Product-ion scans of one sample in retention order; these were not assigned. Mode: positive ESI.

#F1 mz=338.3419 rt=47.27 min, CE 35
321.2829 100
303.3752 65
322.2979 23
254.3202 9
149.1971 9
240.2502 7
226.1504 7
135.1639 6
268.2504 6
198.2530 6
121.0123 5
282.3213 4
212.2337 4

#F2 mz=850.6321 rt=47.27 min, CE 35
644.5474 100
338.3337 73
645.5710 40
643.4926 36
337.2573 32
340.3229 29
626.4414 26
627.6002 15
642.6397 14
363.3256 10
625.4727 9
341.3719 9
362.2759 8
289.3281 8
551.9662 7
287.3023 7
364.4087 6
641.5466 6
269.0673 6
552.7409 4
624.3491 4
533.4683 4

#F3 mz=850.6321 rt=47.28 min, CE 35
643.5842 100
338.3788 87
642.6968 63
339.3611 59
337.3125 57
644.5326 57
625.5253 25
641.6776 21
624.4604 17
626.5029 16
361.3423 15
362.3396 15
340.3849 14
363.3369 12
551.4094 11
287.3563 10
289.3019 8
288.3089 7
791.4904 6
550.5325 6
270.3140 6
285.3039 5
552.5695 4
341.3286 4
623.6995 4

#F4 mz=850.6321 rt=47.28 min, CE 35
642.5067 100
338.3143 73
641.4390 53
643.5562 52
339.3109 40
624.4639 23
625.4959 19
287.2838 19
361.2213 15
362.2734 12
623.5059 11
336.7216 11
549.7226 10
550.5419 8
551.4882 7
708.7351 6
340.3622 6
288.3473 6
790.3358 5
786.2878 4
533.3867 4

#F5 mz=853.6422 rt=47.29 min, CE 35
645.5702 100
339.3485 87
340.3293 71
644.5012 70
338.2651 67
646.5912 59
643.6115 34
341.3225 32
626.6342 25
627.5235 23
337.3083 23
287.3430 15
628.4351 14
363.3300 13
364.3816 10
553.6152 10
289.3081 10
290.3271 8
642.5546 8
288.2812 8
361.2607 7
552.5305 7
532.7889 6
536.0203 5
554.6534 5
360.1057 5
487.3542 4
625.2875 4

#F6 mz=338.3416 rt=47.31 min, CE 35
321.2795 100
303.3660 71
322.3660 20
149.1782 8
135.1244 8
226.2624 8
268.2762 7
163.1644 7
282.2735 6
177.1917 5
191.1347 5
205.2432 5
198.2139 5
212.1831 4
170.1323 4

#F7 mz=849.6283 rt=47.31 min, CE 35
643.5489 100
338.2960 84
339.3367 77
337.3578 77
644.5870 63
642.6248 50
625.5594 27
626.6523 22
340.3322 21
641.5808 20
624.5245 17
361.2176 13
362.2701 12
287.3351 10
791.5396 9
551.5334 9
288.2667 8
270.2794 8
269.1811 8
363.3238 7
364.4484 7
550.6756 6
289.3157 5
552.5789 5
568.6574 4

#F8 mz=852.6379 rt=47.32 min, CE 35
339.3080 100
644.5241 97
338.3373 88
645.5754 64
340.3625 62
643.5432 61
337.4136 49
626.5527 34
642.6467 21
625.6450 16
627.6399 15
341.3742 14
361.3474 11
552.4523 10
363.3707 10
624.6238 10
362.4399 10
364.4163 7
269.1590 7
641.5414 7
289.2949 6
271.3161 6
793.1467 5
550.5119 5
770.7248 5
551.3942 4
286.3429 4
365.3689 4

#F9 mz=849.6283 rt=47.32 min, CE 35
337.3092 100
338.3075 91
642.4661 90
643.5181 81
641.3864 36
624.4285 27
339.2563 27
625.5865 26
287.1078 17
361.3337 14
362.2952 12
623.4313 11
288.2307 11
269.3397 10
708.6285 8
791.5718 7
549.4601 7
550.4520 7
707.8153 7
340.3293 5
531.4853 5
363.2400 4

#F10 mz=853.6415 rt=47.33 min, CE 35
645.4864 100
339.3106 92
646.4792 67
644.6054 62
338.3116 61
340.3293 58
337.3983 33
627.6245 29
643.8201 28
341.2854 25
628.4551 22
626.6968 16
288.3320 12
552.5365 12
364.3065 10
363.2838 9
289.1988 8
625.7010 8
270.3036 8
271.3279 7
362.3962 7
287.2485 7
534.3173 6
342.3943 6
642.5309 6
290.3249 6
553.8276 5
793.9654 5

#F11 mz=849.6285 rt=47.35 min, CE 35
643.4600 100
338.3306 87
644.5584 63
339.3288 58
337.2820 57
642.4657 36
625.4705 27
626.5413 22
340.2418 19
288.2993 16
641.5689 16
551.5693 10
287.2596 9
624.6019 9
552.5317 6
269.2910 6
336.6801 5
289.3586 5
364.2115 5
550.5995 5
271.2011 5
341.3549 4

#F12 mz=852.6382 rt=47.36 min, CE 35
644.5460 100
339.3245 77
338.3235 77
645.5718 52
643.5950 46
340.2998 41
337.2652 39
626.5701 31
642.5529 19
362.3755 13
627.6119 12
363.4269 12
341.4007 11
287.3314 10
625.7333 9
624.9385 9
361.3462 8
551.6461 7
364.3792 5
552.5552 5
550.6995 4

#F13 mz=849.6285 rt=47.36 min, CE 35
337.2724 100
338.3162 91
642.4885 85
643.4648 72
641.5400 52
624.3667 22
339.3494 22
625.5065 18
361.4170 15
287.2868 15
550.5458 14
623.5742 13
269.3046 10
362.3257 8
340.3506 7
549.3040 7
790.6164 6
285.3252 6
551.5490 6
707.5939 6
363.2430 5
270.2771 4

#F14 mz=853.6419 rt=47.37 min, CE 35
645.5278 100
339.3460 67
338.3339 56
644.4792 53
340.3525 48
646.4866 44
337.2838 36
627.6359 29
341.2940 18
643.5016 16
626.4482 11
363.3084 11
628.6896 10
288.3084 10
364.4192 9
271.2566 8
289.3473 8
552.5905 7
287.3100 7
362.2550 6
361.3167 5
625.5089 5
642.2972 5
365.2941 5
291.0636 5
789.6163 5
553.7717 5

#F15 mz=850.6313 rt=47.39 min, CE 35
644.5296 100
338.3116 77
339.2934 66
643.4978 58
645.4647 58
337.2846 40
340.3030 40
626.4804 32
642.3012 23
625.2817 18
627.5154 15
341.3167 13
361.3926 9
362.2618 9
288.2666 9
363.2814 8
552.4374 7
364.4499 6
532.6306 5
551.5020 5
534.5450 4
269.1614 4

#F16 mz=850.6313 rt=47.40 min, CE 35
338.3916 100
643.5157 99
337.3437 67
644.5823 65
339.3251 58
642.5566 51
625.5099 22
641.6386 19
626.5757 18
288.2744 14
624.4854 13
287.2599 12
362.3818 8
363.2236 8
270.3303 7
269.3172 7
364.3311 7
551.5167 6
550.5141 6
815.2542 5
552.5711 5
792.5657 5
360.3696 4
623.4549 4

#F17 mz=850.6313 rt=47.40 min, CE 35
337.3248 100
338.3606 86
642.5378 83
643.4600 68
641.6525 48
339.3772 30
624.4788 25
625.5342 24
361.3785 14
362.3804 12
623.6401 11
551.5373 9
550.6302 7
363.3527 7
288.3367 6
549.9601 5
791.6024 4
790.5589 4
708.6154 4

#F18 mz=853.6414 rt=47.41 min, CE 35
645.5236 100
339.3691 92
338.2777 75
644.5737 64
340.3257 64
646.5027 56
627.5917 32
337.2800 29
341.3325 23
626.6432 23
643.6832 20
628.5949 15
363.3835 13
642.8388 10
364.3232 8
554.4478 8
552.7877 8
625.6342 7
362.3725 7
553.5194 7
365.4150 6
287.3368 6
361.3171 5
536.4215 5
270.2836 5
507.5146 4

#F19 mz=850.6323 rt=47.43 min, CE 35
644.5084 100
338.3145 75
339.3189 68
645.5928 46
643.4301 40
340.2706 36
337.3147 34
626.5921 32
627.6431 24
642.5253 18
624.9302 13
288.3441 11
552.6959 11
363.2967 11
287.3228 11
289.3607 9
362.2838 7
625.7421 7
270.2222 6
361.2988 6
364.3812 6
551.3389 6
269.2098 5
533.4225 5
534.3757 4

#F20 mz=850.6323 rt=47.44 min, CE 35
338.3692 100
643.5912 86
644.6083 78
642.6458 63
339.3434 63
337.2546 60
340.3738 28
624.7573 26
625.5656 23
362.3647 15
361.3958 13
551.5361 12
641.3934 12
287.2921 12
288.2572 11
626.4821 11
269.1805 9
552.6163 9
363.3413 7
289.2319 7
270.2558 7
532.6535 5
550.4424 4
271.2552 4
455.4879 4

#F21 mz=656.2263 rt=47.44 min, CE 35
371.0918 100
355.1164 70
445.0723 46
223.1223 29
592.6799 20
370.4214 17
207.0767 17
267.0871 16
428.9641 12
591.9455 9
637.4340 9
444.3747 8
296.9407 8
281.0437 6
610.9504 4

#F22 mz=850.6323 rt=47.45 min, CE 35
642.4774 100
338.2460 97
337.3347 93
643.4978 66
641.4660 37
339.3457 32
624.5515 25
625.4803 21
287.3044 16
361.3425 14
623.4816 11
269.3119 11
550.5826 10
362.3927 9
270.2468 8
707.4222 7
791.3726 7
551.5817 6
790.5948 5
285.2992 5
420.8334 4
549.5075 4

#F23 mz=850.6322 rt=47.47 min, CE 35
644.5401 100
339.3552 87
338.3159 79
643.5640 52
340.3432 44
645.5610 44
337.2830 38
626.5134 30
627.5162 16
642.4352 15
341.4148 15
552.5734 10
363.3524 10
362.3577 9
287.2292 8
551.4738 8
289.3250 8
625.3973 7
364.3925 5
624.7195 5
553.5042 5

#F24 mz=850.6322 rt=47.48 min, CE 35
338.3237 100
643.5303 96
339.2976 73
337.3521 70
642.6092 62
644.5441 56
625.6077 26
340.3356 25
626.5773 16
624.4811 16
362.3046 14
641.5331 14
287.2914 13
288.3078 11
363.3922 9
551.5847 9
552.5465 7
361.4216 7
270.2585 6
505.5008 6
708.4716 5
623.6506 5
336.7042 5
364.3267 5
787.4633 4

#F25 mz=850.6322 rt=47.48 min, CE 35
642.5233 100
338.3348 94
337.3326 84
643.4820 71
641.3774 42
339.3088 33
624.4980 27
625.5219 26
287.3003 23
361.3770 17
362.2794 16
623.3425 13
269.2999 12
340.2617 9
791.4808 7
550.6523 6
531.5170 5
805.4420 5
790.4282 5
551.6531 5
286.2385 4

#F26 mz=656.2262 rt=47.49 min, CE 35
370.9700 100
355.0769 51
444.8676 43
223.1610 23
592.4920 20
207.0464 12
267.1488 11
428.9356 9
281.0807 6
335.3656 5
296.8519 5
637.4146 4

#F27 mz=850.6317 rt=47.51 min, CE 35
644.5386 100
338.3851 86
339.3941 73
643.6696 49
645.5396 42
340.3487 36
337.2975 32
626.5358 31
341.3950 18
642.7110 17
627.6358 13
552.5543 13
361.2918 12
364.3617 10
288.2416 10
287.3505 9
271.2940 9
553.4542 8
270.2575 7
625.5549 7
624.6362 6
792.4835 5
641.5615 5
551.5250 5

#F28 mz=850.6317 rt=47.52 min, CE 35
643.5634 100
338.3015 94
644.5922 72
337.3449 63
339.2950 59
642.7246 53
625.3721 29
626.5721 21
340.4132 20
641.7839 18
624.5472 14
363.3483 13
361.4246 11
362.3789 11
551.6149 10
552.6115 8
791.5626 6
623.4512 6
271.1925 6
360.3024 5
530.6450 5
533.5998 5
550.4772 4
549.3101 4
559.7473 4
270.3170 4

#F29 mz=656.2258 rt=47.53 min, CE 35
371.0137 100
355.0951 45
445.0058 40
223.1158 20
592.5395 18
267.0720 14
207.1449 11
429.0530 6
281.1071 6
297.0240 5
637.3568 4

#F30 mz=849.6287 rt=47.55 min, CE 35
643.4961 100
338.4045 95
337.2236 66
642.4907 52
644.5037 47
339.3517 41
624.9868 28
625.7501 18
641.4641 15
288.2978 14
340.3347 14
551.5938 10
626.5267 9
363.3715 9
287.2455 8
361.2816 8
289.2988 7
549.3903 6
531.5106 4

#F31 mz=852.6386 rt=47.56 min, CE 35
644.5612 100
339.3903 86
338.2770 78
645.6237 55
643.4910 49
337.2914 47
340.3718 39
626.4515 28
362.4123 21
642.6706 21
627.5312 18
625.4313 17
341.3554 11
363.3438 11
361.4471 11
288.2767 10
289.2832 9
641.6672 8
364.4003 7
270.2948 6
551.6458 6
553.5279 5
552.4961 5
533.4272 5
624.5112 4
313.3262 4

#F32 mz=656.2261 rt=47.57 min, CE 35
370.9390 100
355.0291 58
444.9319 39
223.1395 20
592.5266 15
267.0494 11
207.0071 10
429.1918 9
637.4333 9
281.0541 8
296.9461 5

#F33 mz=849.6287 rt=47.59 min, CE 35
338.3458 100
643.5252 96
644.4824 70
642.6622 65
339.2951 61
337.3604 53
625.5789 32
626.5783 28
340.4079 23
287.3058 20
624.7061 17
362.3530 12
641.6161 12
361.3693 11
551.4823 10
269.2931 10
288.3395 8
289.3528 8
549.4085 7
792.2482 6
363.1689 6
271.3393 6
341.3263 5
335.2213 5
364.4218 5
533.6403 5
759.5844 4
550.7234 4

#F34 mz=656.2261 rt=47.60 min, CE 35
371.0162 100
355.0505 53
445.0070 51
223.1404 25
592.8168 14
267.1572 12
207.1356 12
428.9858 10
297.0789 7
281.1211 7
637.3098 5
592.1029 5

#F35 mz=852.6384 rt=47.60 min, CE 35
644.5241 100
339.3105 84
338.3227 73
643.5122 60
645.6133 56
340.3915 43
626.6144 37
627.6307 15
642.4299 14
361.4203 13
288.3466 13
289.3448 12
341.3093 12
625.4991 11
552.5190 10
364.3466 8
363.3511 7
362.3061 7
287.3289 7
269.3384 6
360.3781 6
336.6510 6
270.2419 6
551.5699 6
550.6051 6
271.3012 5
624.7342 5
641.4876 4

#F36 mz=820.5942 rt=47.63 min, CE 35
613.4298 100
309.3595 95
595.4540 40
287.3177 21
361.1898 20
521.6832 7
521.0547 5
285.2571 5
419.4808 5
501.2764 4
371.3928 4

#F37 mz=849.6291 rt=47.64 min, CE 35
338.2972 100
643.5502 70
644.5602 61
339.3433 59
337.2757 56
642.6661 54
625.5284 33
626.5792 20
624.6710 17
363.3551 15
641.5654 14
287.3569 13
551.6116 12
362.3925 12
288.3562 8
271.3278 7
361.4157 6
549.9486 6
552.5176 5
364.4107 4

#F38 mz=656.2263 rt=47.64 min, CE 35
370.9328 100
355.0815 62
445.0854 39
223.1423 25
592.8002 13
267.1237 12
207.1006 11
429.0463 9
592.1155 8
637.5609 7
297.0136 6
444.4066 6
281.0826 5

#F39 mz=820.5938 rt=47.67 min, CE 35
614.4711 100
309.2776 72
613.5129 41
361.2978 32
596.4736 31
310.3167 29
522.5054 25
287.3039 20
595.5576 20
642.2454 16
270.7299 10
288.3374 9
680.5955 8
269.3183 8
500.7830 6
623.4930 5
420.0181 5
608.5450 5
311.7847 5
787.4744 4
470.7426 4

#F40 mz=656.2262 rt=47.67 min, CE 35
370.9454 100
355.1334 54
444.9539 41
223.0910 23
207.0810 15
592.9073 14
267.0948 11
429.1793 7
592.2751 7
281.1612 6
296.9764 4

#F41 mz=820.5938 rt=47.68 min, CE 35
613.5043 100
309.2825 92
361.4011 25
595.5173 22
287.2954 19
269.2505 12
311.2858 10
521.5208 8
503.4743 6
641.4777 5
359.3049 5
487.5201 5

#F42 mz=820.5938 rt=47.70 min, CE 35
613.4674 100
361.3256 23
595.4551 22
287.3201 12
521.5616 11
359.2613 8
337.3885 7
503.5552 6
363.3917 5
757.2607 4

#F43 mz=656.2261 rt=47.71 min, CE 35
370.9462 100
355.1574 53
445.0707 33
223.1323 21
592.4423 16
267.0910 11
207.0839 10
429.0640 8
444.3903 6
297.1370 5
281.0885 5
637.4853 5

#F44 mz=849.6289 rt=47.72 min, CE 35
338.2974 100
643.5113 90
644.5654 71
337.2551 63
642.6919 56
339.2859 54
625.5349 29
626.5914 21
641.7110 17
340.3816 17
361.2935 15
624.5542 13
288.2475 12
551.5165 10
269.1751 9
531.4319 7
623.4487 6
787.5709 6
363.3652 6
505.5031 5
549.7457 5
359.2177 4
568.8052 4
364.2935 4

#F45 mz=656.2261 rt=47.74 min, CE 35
370.9692 100
355.1470 49
444.8882 37
223.0826 19
592.6941 17
267.0932 10
429.0613 8
207.1792 8
281.1582 6
637.4863 5
297.0450 4

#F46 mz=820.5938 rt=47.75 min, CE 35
309.2315 100
613.5900 97
361.3471 28
595.4245 26
287.2833 19
612.9886 16
521.4684 12
269.2203 10
285.1829 6
757.5273 6
337.2774 5
311.1338 5
641.5575 5
529.4879 4
359.3373 4

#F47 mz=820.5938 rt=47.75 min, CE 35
614.5562 100
309.2869 94
613.6622 57
310.3777 44
596.4772 24
522.6212 20
361.1694 20
287.0700 13
288.2956 11
595.4069 10
642.4969 10
269.2090 9
521.5860 8
362.3581 8
503.3813 6
516.6091 6
609.6580 5
802.7567 5
560.3591 5
345.9865 4
514.6058 4

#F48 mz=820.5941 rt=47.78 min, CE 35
613.5809 100
309.3468 99
595.4945 26
361.2982 21
287.2886 19
269.2657 11
521.3401 10
311.2736 6
503.5539 6
757.3652 5
612.8582 5
359.3249 5
641.5436 4

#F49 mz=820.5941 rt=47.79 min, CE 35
614.4770 100
309.3036 71
310.3258 62
596.1932 40
613.4784 26
361.3145 21
287.3458 14
758.2631 13
288.3456 10
521.3581 10
362.3522 8
269.3205 8
270.2799 7
567.3041 7
522.5956 5
596.8615 5
338.3877 5
293.3081 4
354.8355 4
558.2770 4
286.3426 4
679.8409 4

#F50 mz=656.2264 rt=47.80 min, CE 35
371.0043 100
355.0212 51
444.8790 42
223.0925 21
267.0544 14
207.0937 11
428.9132 8
592.7725 8
281.1796 7
637.3987 6
592.1447 5
191.0446 4

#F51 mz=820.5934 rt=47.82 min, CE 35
309.2366 100
613.5197 99
595.4590 29
361.3958 27
287.3032 24
521.4138 15
757.4485 5
471.3665 5
641.4207 4
311.2768 4
529.4232 4

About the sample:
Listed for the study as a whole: Physcomitrium patens, blank sample
Instrument: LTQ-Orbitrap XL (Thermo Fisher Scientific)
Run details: strain: Gransden; organism: Physcomitrium patens; tissue: gametophore; treatment: 34S treatment
Study: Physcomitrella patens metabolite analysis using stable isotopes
